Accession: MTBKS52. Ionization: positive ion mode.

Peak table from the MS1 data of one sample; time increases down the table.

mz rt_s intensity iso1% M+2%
154.984 311 1.6e1 - -
283.147 311 7.1e0 - -
208.940 311 5.1e0 - -
141.959 312 3.2e1 - -
112.015 312 2.1e1 - -
143.958 312 1.2e1 - -
100.514 312 1.1e1 - -
433.113 312 2.7e1 - -
117.957 312 1.3e1 - -
145.931 312 1.2e1 - -
393.184 312 1.0e1 - -
158.003 314 1.9e1 - -
115.960 314 1.0e1 - -
154.975 314 7.1e0 - -
401.156 314 2.8e1 - -
331.076 314 2.3e1 - -
761.267 314 2.0e1 - -
105.033 315 2.5e1 - -
139.985 315 1.0e1 - -
199.990 315 5.1e0 - -
263.975 315 2.6e1 - -
110.020 315 1.8e1 - -
111.520 315 9.1e0 - -
155.012 315 4.1e0 - -
891.188 316 2.8e1 - -
111.984 316 1.7e1 - -
169.980 316 1.5e1 - -
875.236 316 1.3e1 - -
830.182 316 2.4e1 - -
525.127 317 2.8e1 - -
633.093 317 2.8e1 - -
111.978 318 1.3e1 - -
1042.193 318 1.2e1 - -
757.207 318 4.2e1 - -
143.954 318 9.7e0 - -
182.985 318 8.1e0 - -
587.095 319 7.1e0 - -
799.128 319 6.1e0 - -
100.510 320 1.3e1 - -
524.248 320 7.1e0 - -
